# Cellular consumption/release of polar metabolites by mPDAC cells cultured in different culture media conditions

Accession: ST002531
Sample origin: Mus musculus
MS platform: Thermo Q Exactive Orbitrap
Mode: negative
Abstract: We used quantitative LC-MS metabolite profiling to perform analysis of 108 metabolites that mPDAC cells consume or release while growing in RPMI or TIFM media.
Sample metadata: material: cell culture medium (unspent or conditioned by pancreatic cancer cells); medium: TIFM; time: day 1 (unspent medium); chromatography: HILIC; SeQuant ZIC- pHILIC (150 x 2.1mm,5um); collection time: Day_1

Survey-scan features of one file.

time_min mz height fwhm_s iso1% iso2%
10.62 119.018 2.8e5 15 - -
10.64 84.010 3.2e6 18 - -
10.64 291.065 2.9e5 9 - -
10.66 120.030 3.5e5 12 - -
10.68 121.034 9.9e6 12 - -
10.68 76.040 1.2e6 8 - -
10.68 136.039 3.2e5 13 - -
10.70 310.011 6.7e5 20 - -
10.71 305.998 5.3e5 19 - -
10.73 94.981 1.6e7 8 - -
10.73 129.020 9.1e6 12 5 1
10.73 90.019 4.4e5 5 - -
10.75 85.030 6.8e5 11 4 -
10.75 76.971 3.2e5 8 - -
10.75 211.077 2.8e5 11 - -
10.75 173.039 2.7e5 11 - -
10.79 90.019 8.2e5 5 - -
10.79 180.043 4.3e5 12 - -
10.81 181.046 1.2e7 12 0 1
10.81 175.026 3.0e6 12 6 1
10.81 210.030 2.8e6 11 4 1
10.81 323.031 7.8e5 12 10 -
10.83 163.036 3.3e5 13 - -
10.85 251.006 2.7e5 11 - -
10.87 117.020 1.7e7 12 3 1
10.87 73.030 4.2e5 9 - -
10.89 147.031 1.7e7 12 5 1
10.89 100.986 4.2e5 101 - -
10.89 76.971 4.0e5 7 - -
10.89 168.992 2.8e5 13 - -
10.91 94.981 1.6e7 24 - -
10.91 112.053 2.6e6 31 4 -
10.97 172.959 4.3e6 10 - -
10.97 232.927 4.2e5 10 - -
10.97 208.936 3.9e5 11 - -
10.97 173.959 3.7e5 11 17 -
10.97 154.949 3.0e5 10 - -
10.99 95.981 6.2e5 13 - -
10.99 235.955 4.3e5 14 - -
11.03 96.978 4.3e5 104 - -
11.05 104.000 1.2e6 25 - -
11.05 98.968 5.8e5 17 - -
11.07 239.019 7.8e5 11 6 8
11.07 247.033 5.4e5 11 - -
11.07 100.986 4.4e5 71 - -
11.07 318.982 4.1e5 8 10 -
11.09 145.015 1.7e7 8 6 1
11.09 150.032 5.8e6 8 - -
11.09 101.025 1.3e6 10 4 -
11.09 98.968 4.6e5 13 - -
11.09 164.040 3.6e5 10 14 -
11.09 160.026 2.9e5 10 - -
11.09 105.039 2.8e5 10 - -
11.11 306.992 5.0e5 7 - -
11.11 254.062 2.9e5 11 - -
11.13 229.014 3.5e6 11 5 2
11.13 384.970 3.1e5 7 13 -
11.13 402.981 3.0e5 8 14 -
11.15 140.013 1.0e7 12 2 1
11.15 459.034 3.4e5 5 - -
11.17 78.960 1.1e6 6 - -
11.19 326.991 1.4e6 7 6 3
11.21 84.010 3.1e6 13 - -
11.21 237.991 5.6e5 10 3 -
11.21 424.969 3.4e5 8 - -
11.23 196.896 3.0e5 16 - -
11.25 78.960 1.9e6 6 - -
11.27 96.970 3.3e7 10 0 1
11.27 194.948 1.4e7 11 0 2
11.27 292.926 6.6e6 11 - -
11.27 176.937 2.8e6 11 - -
11.27 390.904 1.3e6 11 - -
11.29 512.827 3.1e5 13 - -
11.31 488.881 3.1e5 11 - -
11.37 133.010 8.9e5 6 - -
11.37 136.025 4.6e5 6 - -
11.37 133.002 3.3e5 12 - -
11.39 84.010 2.5e6 11 - -
11.39 133.029 3.5e5 11 - -
11.39 133.008 3.4e5 11 - -
11.39 132.999 3.3e5 13 - -
11.39 228.085 3.1e5 12 - -
11.41 230.993 2.4e6 14 5 2
11.41 235.007 3.6e5 13 - -
11.41 71.014 3.4e5 11 - -
11.41 274.027 3.0e5 7 - -
11.41 279.037 2.9e5 10 - -
11.43 133.015 1.6e8 13 5 1
11.43 137.029 2.4e7 8 0 1
11.43 115.005 4.8e6 13 3 -
11.43 275.024 9.5e5 8 10 -
11.43 119.018 7.6e5 12 - -
11.43 136.025 5.9e5 10 - -
11.49 259.024 7.1e5 22 9 4
11.53 128.036 2.3e6 42 5 -
11.53 321.066 4.0e5 10 16 -
11.53 357.002 2.7e5 22 - -
11.53 124.008 2.6e5 5 - -
11.55 179.058 5.6e6 14 6 1
11.55 94.981 5.0e6 7 - -
